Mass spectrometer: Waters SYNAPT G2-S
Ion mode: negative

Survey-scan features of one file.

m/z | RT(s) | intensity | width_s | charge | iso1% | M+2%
409.144 | 326 | 2.1e2 | 31 | - | - | -
375.159 | 329 | 1.3e3 | 41 | - | - | -
349.196 | 329 | 1.1e3 | 43 | - | - | -
180.972 | 329 | 1.0e3 | 80 | - | - | -
242.941 | 329 | 9.8e2 | 84 | - | - | -
289.063 | 329 | 7.6e2 | 40 | - | - | -
102.956 | 329 | 5.2e2 | 33 | - | - | -
157.012 | 329 | 3.5e2 | 36 | - | - | -
175.958 | 329 | 3.2e2 | 33 | - | - | -
443.855 | 329 | 2.3e2 | 64 | - | - | -
269.147 | 334 | 1.2e3 | 12 | - | - | -
391.097 | 334 | 1.1e3 | 40 | - | - | -
397.108 | 334 | 9.4e2 | 25 | - | - | -
356.102 | 334 | 6.3e2 | 25 | - | - | -
365.191 | 334 | 4.5e2 | 20 | - | - | -
273.131 | 334 | 4.1e2 | 41 | - | - | -
375.874 | 334 | 2.5e2 | 28 | - | - | -
211.907 | 334 | 2.3e2 | 44 | - | - | -
421.106 | 337 | 1.4e3 | 25 | - | - | -
261.074 | 337 | 6.8e2 | 25 | - | - | -
207.930 | 337 | 4.5e2 | 45 | - | - | -
293.146 | 337 | 4.1e2 | 25 | - | - | -
588.886 | 337 | 2.1e2 | 44 | - | - | -
423.119 | 342 | 1.5e3 | 15 | - | - | -
441.073 | 342 | 1.4e3 | 28 | - | - | -
471.175 | 342 | 1.4e3 | 20 | - | - | -
495.213 | 342 | 1.2e3 | 20 | - | - | -
455.181 | 342 | 1.1e3 | 15 | - | - | -
386.146 | 346 | 1.4e3 | 49 | - | - | -
437.135 | 346 | 9.6e2 | 25 | - | - | -
194.904 | 346 | 4.5e2 | 28 | - | - | -
339.863 | 346 | 4.1e2 | 43 | - | - | -
241.014 | 346 | 3.7e2 | 28 | - | - | -
167.917 | 346 | 3.5e2 | 104 | - | - | -
353.082 | 349 | 1.2e3 | 16 | - | - | -
477.129 | 349 | 6.3e2 | 49 | - | - | -
407.127 | 349 | 5.8e2 | 15 | - | - | -
205.085 | 349 | 3.6e2 | 20 | - | - | -
146.937 | 349 | 3.3e2 | 56 | - | - | -
391.153 | 354 | 8.1e2 | 33 | - | - | -
327.103 | 354 | 7.2e2 | 52 | - | - | -
187.096 | 354 | 3.7e2 | 32 | - | - | -
457.161 | 357 | 1.5e3 | 32 | - | - | -
285.130 | 357 | 9.2e2 | 20 | - | - | -
413.135 | 357 | 7.9e2 | 42 | - | - | -
433.077 | 357 | 7.2e2 | 28 | - | - | -
345.149 | 357 | 7.1e2 | 40 | - | - | -
399.122 | 357 | 5.5e2 | 37 | - | - | -
423.125 | 357 | 5.0e2 | 25 | - | - | -
237.110 | 362 | 1.6e3 | 21 | - | - | -
507.137 | 362 | 1.2e3 | 17 | - | - | -
453.130 | 362 | 1.2e3 | 28 | - | - | -
336.142 | 362 | 6.1e2 | 21 | - | - | -
475.209 | 366 | 9.0e2 | 82 | - | - | -
139.112 | 366 | 7.0e2 | 25 | - | - | -
379.097 | 366 | 5.9e2 | 29 | - | - | -
291.118 | 366 | 4.0e2 | 28 | - | - | -
489.185 | 366 | 3.6e2 | 28 | - | - | -
185.117 | 371 | 1.4e3 | 37 | - | - | -
429.129 | 371 | 1.1e3 | 17 | - | - | -
351.102 | 371 | 1.1e3 | 29 | - | - | -
412.198 | 371 | 1.0e3 | 54 | - | - | -
463.116 | 371 | 7.9e2 | 25 | - | - | -
479.144 | 371 | 6.5e2 | 42 | - | - | -
475.115 | 371 | 3.7e2 | 35 | - | - | -
359.130 | 374 | 1.6e3 | 20 | - | - | -
245.078 | 374 | 1.5e3 | 17 | - | - | -
475.169 | 374 | 1.4e3 | 33 | - | - | -
473.193 | 374 | 1.2e3 | 45 | - | - | -
521.227 | 374 | 1.1e3 | 29 | - | - | -
257.173 | 374 | 9.4e2 | 37 | - | - | -
344.150 | 374 | 8.5e2 | 25 | - | - | -
463.209 | 374 | 6.4e2 | 40 | - | - | -
515.201 | 374 | 5.4e2 | 41 | - | - | -
491.146 | 374 | 4.7e2 | 45 | - | - | -
481.123 | 378 | 1.6e3 | 20 | - | - | -
497.152 | 378 | 1.5e3 | 37 | - | - | -
465.167 | 378 | 1.1e3 | 25 | - | - | -
241.142 | 378 | 8.6e2 | 20 | - | - | -
447.121 | 378 | 6.0e2 | 52 | - | - | -
395.128 | 382 | 9.3e2 | 37 | - | - | -
178.050 | 382 | 5.8e2 | 114 | - | - | -
399.194 | 382 | 4.8e2 | 77 | - | - | -
523.207 | 386 | 1.5e3 | 44 | - | - | -
531.267 | 386 | 1.4e3 | 29 | - | - | -
293.135 | 386 | 1.4e3 | 29 | - | - | -
285.167 | 386 | 1.0e3 | 20 | - | - | -
471.153 | 386 | 8.7e2 | 17 | - | - | -
279.118 | 386 | 7.3e2 | 42 | - | - | -
348.183 | 386 | 7.3e2 | 34 | - | - | -
487.209 | 386 | 7.0e2 | 49 | - | - | -
521.190 | 386 | 6.9e2 | 53 | - | - | -
417.170 | 391 | 1.3e3 | 36 | - | - | -
255.157 | 391 | 1.2e3 | 29 | - | - | -
533.285 | 391 | 1.0e3 | 36 | - | - | -
477.166 | 391 | 4.7e2 | 32 | - | - | -
375.197 | 391 | 4.3e2 | 57 | - | - | -
362.159 | 391 | 4.0e2 | 32 | - | - | -
283.152 | 394 | 1.4e3 | 36 | - | - | -
551.236 | 394 | 1.4e3 | 45 | - | - | -
247.093 | 394 | 1.2e3 | 20 | - | - | -
461.175 | 394 | 1.2e3 | 37 | - | - | -
488.183 | 394 | 1.2e3 | 15 | - | - | -
449.172 | 394 | 6.3e2 | 32 | - | - | -
237.110 | 399 | 1.3e3 | 25 | - | - | -
343.208 | 399 | 1.2e3 | 29 | - | - | -
479.183 | 399 | 9.8e2 | 74 | - | - | -
103.004 | 399 | 8.4e2 | 57 | - | - | -
461.194 | 399 | 8.2e2 | 32 | - | - | -
157.013 | 399 | 7.6e2 | 34 | - | - | -
525.187 | 399 | 6.6e2 | 34 | - | - | -
485.266 | 399 | 5.9e2 | 61 | - | - | -
745.348 | 403 | 1.6e3 | 12 | - | - | -
488.248 | 403 | 1.4e3 | 25 | - | - | -
567.268 | 403 | 1.1e3 | 34 | - | - | -
211.132 | 403 | 9.3e2 | 57 | - | - | -
181.123 | 403 | 7.9e2 | 24 | - | - | -
435.156 | 403 | 7.6e2 | 36 | - | - | -
401.211 | 403 | 7.0e2 | 62 | - | - | -
403.228 | 403 | 6.1e2 | 24 | - | - | -
553.254 | 403 | 5.5e2 | 34 | - | - | -
391.228 | 406 | 1.5e3 | 24 | - | - | -
627.325 | 406 | 1.1e3 | 32 | - | - | -
429.238 | 406 | 5.1e2 | 32 | - | - | -
513.220 | 406 | 4.6e2 | 37 | - | - | -
515.275 | 411 | 1.3e3 | 57 | - | - | -
323.182 | 411 | 1.0e3 | 25 | - | - | -
183.102 | 411 | 1.0e3 | 29 | - | - | -
451.187 | 411 | 9.0e2 | 34 | - | - | -
427.226 | 411 | 6.8e2 | 25 | - | - | -
531.211 | 411 | 6.1e2 | 37 | - | - | -
415.227 | 411 | 5.9e2 | 49 | - | - | -
351.177 | 411 | 5.8e2 | 25 | - | - | -
232.057 | 415 | 1.6e3 | 22 | - | - | -
514.266 | 415 | 1.3e3 | 24 | - | - | -
467.203 | 415 | 1.3e3 | 22 | - | - | -
497.191 | 415 | 1.2e3 | 74 | - | - | -
489.187 | 415 | 6.2e2 | 32 | - | - | -
501.259 | 415 | 6.1e2 | 49 | - | - | -
369.222 | 415 | 4.6e2 | 69 | - | - | -
439.224 | 415 | 4.5e2 | 37 | - | - | -
503.275 | 415 | 4.3e2 | 40 | - | - | -
563.274 | 420 | 1.6e3 | 29 | - | - | -
299.182 | 420 | 1.4e3 | 69 | - | - | -
485.228 | 420 | 1.4e3 | 61 | - | - | -
280.618 | 420 | 1.2e3 | 40 | - | - | -
329.192 | 420 | 7.4e2 | 61 | - | - | -
517.124 | 420 | 7.3e2 | 69 | - | - | -
347.181 | 423 | 1.4e3 | 24 | - | - | -
443.219 | 423 | 1.3e3 | 37 | 1 | 29 | -
343.170 | 423 | 1.0e3 | 17 | - | - | -
499.244 | 423 | 7.3e2 | 62 | - | - | -
563.234 | 423 | 6.4e2 | 28 | - | - | -
417.241 | 423 | 6.0e2 | 28 | - | - | -
309.166 | 423 | 5.3e2 | 44 | - | - | -
441.241 | 423 | 5.1e2 | 49 | - | - | -
151.923 | 423 | 4.3e2 | 28 | - | - | -
327.213 | 423 | 3.8e2 | 40 | - | - | -
473.231 | 428 | 1.4e3 | 66 | - | - | -
499.281 | 428 | 1.4e3 | 33 | 1 | 36 | -
561.217 | 428 | 1.2e3 | 20 | - | - | -
253.141 | 428 | 1.2e3 | 20 | - | - | -
146.960 | 428 | 6.0e2 | 28 | - | - | -
540.275 | 428 | 4.9e2 | 15 | - | - | -
353.227 | 431 | 1.3e3 | 42 | - | - | -
425.171 | 431 | 8.0e2 | 12 | - | - | -
443.257 | 431 | 6.3e2 | 24 | - | - | -
455.255 | 431 | 4.7e2 | 40 | - | - | -
267.156 | 431 | 4.7e2 | 32 | - | - | -
367.205 | 431 | 4.2e2 | 33 | - | - | -
195.911 | 431 | 3.4e2 | 25 | - | - | -
401.191 | 435 | 9.4e2 | 24 | - | - | -
357.186 | 435 | 8.1e2 | 28 | - | - | -
457.236 | 435 | 7.9e2 | 53 | - | - | -
503.314 | 435 | 5.8e2 | 44 | - | - | -
239.162 | 435 | 4.7e2 | 32 | - | - | -
297.166 | 435 | 4.5e2 | 15 | - | - | -
268.864 | 435 | 3.2e2 | 40 | - | - | -
353.194 | 440 | 1.3e3 | 28 | - | - | -
333.186 | 440 | 1.2e3 | 20 | - | - | -
481.269 | 440 | 9.4e2 | 17 | - | - | -
469.233 | 440 | 7.6e2 | 28 | - | - | -
233.152 | 440 | 7.5e2 | 32 | - | - | -
469.272 | 440 | 7.4e2 | 56 | 1 | 35 | -
467.216 | 440 | 6.5e2 | 28 | - | - | -
479.254 | 440 | 6.3e2 | 37 | - | - | -
277.140 | 440 | 5.0e2 | 25 | - | - | -
505.326 | 440 | 3.4e2 | 21 | - | - | -
243.157 | 443 | 1.6e3 | 17 | - | - | -
359.164 | 443 | 1.3e3 | 21 | - | - | -
255.157 | 443 | 1.1e3 | 20 | - | - | -
413.191 | 443 | 9.8e2 | 25 | - | - | -
491.313 | 443 | 7.4e2 | 33 | - | - | -
433.272 | 443 | 6.3e2 | 23 | - | - | -
239.082 | 443 | 6.2e2 | 28 | - | - | -
384.928 | 443 | 4.2e2 | 56 | - | - | -
393.184 | 443 | 3.8e2 | 28 | - | - | -
351.215 | 443 | 3.0e2 | 28 | - | - | -
527.273 | 443 | 2.8e2 | 57 | - | - | -
265.142 | 448 | 9.4e2 | 24 | - | - | -
